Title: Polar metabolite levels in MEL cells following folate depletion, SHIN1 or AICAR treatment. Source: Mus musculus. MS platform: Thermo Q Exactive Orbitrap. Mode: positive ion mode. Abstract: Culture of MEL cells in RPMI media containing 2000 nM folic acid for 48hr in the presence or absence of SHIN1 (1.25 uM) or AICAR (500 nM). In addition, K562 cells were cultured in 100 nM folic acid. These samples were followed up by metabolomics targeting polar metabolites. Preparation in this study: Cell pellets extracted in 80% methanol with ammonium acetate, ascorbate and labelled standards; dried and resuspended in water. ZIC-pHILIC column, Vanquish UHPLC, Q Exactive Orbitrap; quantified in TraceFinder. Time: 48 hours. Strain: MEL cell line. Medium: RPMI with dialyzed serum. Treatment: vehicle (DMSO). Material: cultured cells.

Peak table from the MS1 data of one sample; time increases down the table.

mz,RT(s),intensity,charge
396.107,683,2.3e5,-
243.027,683,2.3e5,-
362.120,684,1.0e6,1
449.078,685,5.9e5,1
431.103,685,4.9e5,1
330.093,685,4.8e5,1
243.073,685,3.2e5,-
434.107,685,2.8e5,-
187.001,687,8.5e5,-
410.087,687,5.8e5,1
140.995,687,3.2e5,-
208.983,687,3.0e5,-
157.025,689,5.1e5,-
354.602,689,4.8e5,2
462.994,691,5.0e5,1
277.103,691,4.5e5,1
271.056,691,2.9e5,-
447.019,692,1.1e6,1
252.993,692,7.2e5,1
290.146,692,4.7e5,1
468.093,692,3.8e5,1
446.023,692,3.2e5,-
194.118,692,3.0e5,-
205.082,692,2.9e5,-
245.077,692,2.6e5,-
484.278,693,3.9e5,1
317.098,694,1.2e6,1
180.087,694,9.7e5,-
263.088,694,8.0e5,1
552.115,694,7.7e5,1
162.076,694,6.3e5,-
537.100,694,5.9e5,2
191.103,694,4.7e5,-
404.026,694,3.9e5,1
291.083,695,3.1e5,-
437.098,696,7.6e5,1
181.009,696,6.7e5,-
394.092,696,5.9e5,1
330.030,696,4.8e5,-
361.088,696,4.6e5,1
482.998,696,3.2e5,1
279.083,696,2.5e5,-
351.067,702,7.9e5,1
323.070,703,1.2e6,2
362.063,703,8.9e5,1
645.132,703,5.0e5,1
308.109,703,4.5e5,1
344.109,706,9.3e5,1
262.051,708,9.2e5,-
172.024,708,3.3e5,-
190.035,708,2.8e5,-
267.119,708,2.7e5,-
373.105,710,7.3e5,2
238.038,710,4.0e5,-
467.998,710,3.6e5,-
285.072,710,3.5e5,-
358.099,711,2.9e5,2
277.103,715,1.5e6,1
484.118,715,9.4e5,1
195.025,715,7.1e5,-
309.586,715,4.9e5,-
454.098,715,3.7e5,1
259.093,715,3.7e5,1
311.084,716,7.3e5,2
346.072,716,3.2e5,2
146.165,717,1.2e6,1
123.041,717,1.0e6,-
618.165,717,3.8e5,-
590.090,717,3.6e5,1
275.568,717,3.4e5,-
651.112,717,3.4e5,-
657.123,717,2.8e5,-
465.101,719,4.9e5,1
641.151,719,4.3e5,1
84.045,719,3.2e5,-
307.099,719,2.3e5,-
556.139,722,2.5e5,-
375.224,723,2.4e5,1
188.116,724,1.9e6,-
263.088,724,1.8e6,1
278.573,724,1.3e6,-
249.072,724,9.8e5,-
245.077,724,7.1e5,-
321.093,724,3.4e5,1
380.076,725,3.5e5,1
347.109,725,2.6e5,1
331.077,726,4.5e5,1
528.926,726,2.7e5,1
352.088,726,2.5e5,-
520.973,726,2.4e5,1
499.004,727,4.4e5,1
214.091,729,1.2e6,-
276.196,729,9.3e5,1
201.040,729,4.7e5,-
436.103,729,4.6e5,1
243.027,729,2.5e5,-
563.950,729,2.3e5,-
225.072,729,2.3e5,-
338.065,730,1.9e6,1
524.957,730,7.9e5,1
444.032,730,5.6e5,-
320.054,730,5.3e5,1
547.973,731,1.8e6,1
338.342,731,1.7e6,1
523.973,731,1.2e6,1
97.992,731,3.4e5,-
139.018,731,2.4e5,-
212.085,731,2.4e5,-
310.009,732,2.9e5,-
441.099,732,2.2e5,1
193.035,733,7.0e5,-
139.003,733,5.8e5,-
175.024,733,4.4e5,-
147.029,733,4.0e5,-
129.018,733,4.0e5,-
698.973,733,2.4e5,-
256.030,734,1.1e6,1
297.057,736,8.2e5,1
230.990,736,6.2e5,-
226.180,736,4.6e5,-
362.986,736,4.3e5,1
274.041,736,4.2e5,1
279.159,736,4.0e5,-
362.072,736,3.9e5,1
214.100,736,2.2e5,-
185.129,743,2.7e5,-
172.134,743,2.2e5,-
369.250,744,6.1e5,1
116.071,745,1.5e6,1
133.097,745,8.8e5,-
112.051,745,3.4e5,-
606.086,745,3.3e5,1
115.087,745,3.3e5,-
378.058,747,4.4e5,1
189.135,747,3.7e5,-
353.004,747,2.3e5,1
522.989,748,2.7e5,1
546.989,748,2.6e5,1
202.647,749,5.9e5,2
527.943,749,2.7e5,1
301.067,752,3.2e5,1
179.129,752,2.6e5,-
357.250,753,7.0e5,1
258.110,754,1.7e6,1
229.119,754,2.3e5,-
234.077,756,1.2e6,1
128.107,756,6.0e5,-
144.102,756,5.5e5,1
112.051,756,5.1e5,-
161.129,759,1.8e6,1
392.083,759,1.7e6,1
414.065,759,4.1e5,1
261.121,759,2.2e5,1
156.077,766,4.4e5,-
129.139,766,3.4e5,-
165.088,766,2.4e5,-
354.060,768,2.6e5,1
243.158,768,2.5e5,2
255.098,771,4.9e5,1
177.033,773,5.0e5,-
231.044,773,2.4e5,-
328.058,774,1.4e6,1
177.087,782,7.5e5,1
467.109,787,1.6e6,1
250.038,787,6.4e5,1
563.979,790,1.4e6,1
545.967,790,8.4e5,1
586.995,790,3.0e5,1
562.995,790,2.3e5,-
289.140,790,3.9e5,-
152.057,791,3.2e5,-
455.082,797,1.6e6,1
477.064,797,2.1e5,-
779.792,802,2.3e5,-
130.087,805,4.4e5,-
147.113,806,8.8e5,1
154.124,806,6.8e5,-
90.095,806,5.0e5,-
135.088,806,4.0e5,-
659.903,806,3.3e5,-
659.980,806,2.6e5,-
136.100,806,2.6e5,-
366.215,806,2.3e5,1
612.767,808,2.7e5,-
714.727,809,8.4e5,-
714.894,809,4.7e5,-
659.826,809,3.9e5,-
660.057,809,2.2e5,-
216.632,811,8.9e5,2
123.594,811,3.5e5,-
659.749,813,4.4e5,-
483.104,815,2.7e5,1
779.337,815,2.3e5,-
612.696,818,3.3e5,-
715.061,818,2.8e5,-
714.644,819,6.6e5,-
779.611,819,4.0e5,-
779.702,819,3.8e5,-
714.811,822,7.3e5,-
714.560,822,6.1e5,-
714.978,822,3.6e5,-
779.430,822,3.1e5,-
659.595,822,2.8e5,-
659.672,825,3.1e5,-
714.477,827,4.7e5,-
138.106,827,4.1e5,-
175.181,828,3.2e5,-
169.134,828,2.2e5,-
175.127,830,1.1e6,-
70.065,830,6.1e5,-
175.110,831,6.0e5,-
129.114,831,4.5e5,-
175.112,833,1.1e6,-
245.113,833,2.7e5,-
185.119,833,2.2e5,-
386.207,834,1.2e6,1
349.231,834,4.4e5,1
203.223,836,6.3e5,-
219.083,836,5.0e5,-
371.213,836,3.0e5,-
219.109,836,2.8e5,-
157.109,836,2.5e5,-
396.215,836,2.6e5,1
184.124,837,1.9e6,-
197.101,837,1.4e6,-
158.093,837,1.2e6,1
138.106,837,1.2e6,-
112.087,837,9.0e5,-
116.071,837,8.9e5,-
136.103,837,6.0e5,-
70.065,837,5.8e5,-
184.130,837,5.5e5,-
145.109,837,5.2e5,-
174.088,837,4.5e5,-
154.045,837,3.3e5,-
173.104,837,3.2e5,-
146.093,837,2.8e5,-
75.076,837,2.4e5,-
238.115,837,2.3e5,-
177.123,839,6.3e5,-
207.110,839,2.5e5,-
175.104,839,2.3e5,-
258.110,839,2.3e5,-
185.119,840,2.3e5,-
270.148,843,2.4e5,-
659.825,844,2.5e5,-
175.129,850,3.6e5,-
287.244,852,1.1e6,-
175.112,855,2.8e5,-
120.066,871,4.3e5,-
252.163,877,3.7e5,1
164.067,877,2.5e5,-
181.061,885,2.2e5,-
156.077,897,2.3e5,-
119.082,934,5.2e5,-
89.108,951,9.0e5,-
128.107,969,5.9e5,1
72.081,970,8.5e5,-
163.072,991,9.3e5,-
75.055,1006,6.8e5,-
75.056,1024,9.7e5,1
143.040,1032,3.6e5,-
105.066,1044,4.3e5,-
147.169,1045,5.3e5,-
165.087,1048,1.0e6,1
250.051,1048,3.7e5,-
140.972,1058,5.6e5,-
180.964,1058,3.5e5,-
226.937,1058,2.2e5,-
186.944,1060,3.9e5,-
202.922,1060,3.7e5,-
166.975,1060,3.0e5,-
128.947,1061,3.9e5,-
292.909,1063,3.1e5,-
484.896,1063,2.8e5,-
212.033,1064,9.4e5,-
128.992,1064,4.9e5,-
234.930,1064,3.7e5,-
128.948,1066,1.4e6,-
144.928,1067,1.9e6,-
128.942,1067,2.2e5,-
320.905,1067,3.1e5,-
623.829,1068,8.6e5,-
519.840,1068,6.3e5,-
234.908,1068,6.0e5,-
718.804,1068,5.1e5,-
128.916,1068,4.1e5,-
464.858,1068,3.9e5,-
937.779,1068,2.8e5,-
659.778,1068,2.4e5,-
413.267,1068,2.3e5,-
959.758,1068,2.2e5,-
686.331,1068,2.2e5,-
286.928,1068,2.1e5,-
128.948,1070,1.6e6,-
634.820,1070,5.6e5,-
853.795,1070,5.2e5,-
833.786,1070,5.1e5,-
667.794,1070,3.3e5,-
593.833,1070,2.8e5,-
855.766,1070,2.8e5,-
740.785,1070,2.5e5,-
926.786,1070,2.2e5,-
800.813,1071,1.6e6,-
212.936,1071,1.5e6,-
276.915,1071,1.1e6,-
844.776,1071,9.6e5,-
559.857,1071,9.1e5,-
541.821,1071,8.1e5,-
749.803,1071,7.3e5,-
605.793,1071,7.1e5,-
403.886,1071,6.0e5,-
645.812,1071,5.5e5,-
583.812,1071,5.5e5,-
802.785,1071,5.3e5,-
274.895,1071,4.8e5,-
477.847,1071,4.6e5,-
274.898,1071,4.6e5,-
509.851,1071,4.5e5,-
625.787,1071,4.0e5,-
677.814,1071,3.6e5,-
709.784,1071,3.5e5,-
404.887,1071,3.4e5,-
848.721,1071,3.4e5,-
371.882,1071,3.0e5,-
717.833,1071,2.8e5,-
340.861,1071,2.8e5,-
268.894,1071,2.8e5,-
699.797,1071,2.7e5,-
102.974,1071,2.6e5,-
824.766,1071,2.6e5,-
374.858,1071,2.5e5,-
497.857,1072,8.0e5,-
413.874,1072,5.6e5,-
720.776,1073,1.8e6,-
354.896,1073,1.4e6,-
906.778,1073,1.3e6,-
760.794,1073,1.3e6,-
236.922,1073,1.2e6,-
804.759,1073,1.2e6,1
601.848,1073,1.0e6,-
398.885,1073,1.0e6,-
727.821,1073,1.0e6,-
612.838,1073,9.7e5,-
742.758,1073,9.5e5,-
466.857,1073,9.4e5,-
769.812,1073,7.4e5,-
528.857,1073,6.5e5,-
674.839,1073,6.4e5,-
875.777,1073,6.4e5,-
707.812,1073,6.4e5,-
928.760,1073,6.3e5,1
413.861,1073,5.6e5,-
603.821,1073,5.3e5,-
813.776,1073,5.0e5,-
758.821,1073,4.6e5,-
382.879,1073,4.5e5,-
771.784,1073,4.1e5,-
895.786,1073,3.9e5,-
170.951,1073,3.8e5,-
729.794,1073,3.7e5,-
932.704,1073,3.2e5,-
842.803,1073,2.9e5,-
442.901,1073,2.9e5,-
897.759,1073,2.7e5,-
870.702,1073,2.5e5,-
393.864,1073,9.4e5,-
466.842,1073,6.6e5,-
360.878,1073,5.5e5,-
455.865,1073,5.1e5,-
448.851,1073,4.4e5,-
517.866,1073,3.8e5,-
420.867,1074,1.8e6,1
822.795,1074,1.6e6,1
782.776,1074,1.5e6,1
764.739,1074,1.2e6,-
696.821,1074,1.1e6,-
581.839,1074,1.1e6,-
358.918,1074,1.1e6,-
685.830,1074,1.1e6,1
610.866,1074,1.0e6,-
698.767,1074,1.0e6,-
694.848,1074,9.7e5,-
864.786,1074,7.5e5,-
826.741,1074,7.3e5,-
780.803,1074,6.9e5,-
499.829,1074,6.5e5,1
561.829,1074,6.3e5,-
968.778,1074,6.2e5,-
590.857,1074,5.6e5,-
778.831,1074,5.6e5,-
656.803,1074,4.8e5,-
687.803,1074,4.1e5,-
917.768,1074,4.0e5,-
990.760,1074,3.9e5,-
527.887,1074,3.8e5,1
444.874,1074,3.3e5,-
950.739,1074,3.2e5,-
549.869,1074,2.8e5,-
888.741,1074,2.3e5,-
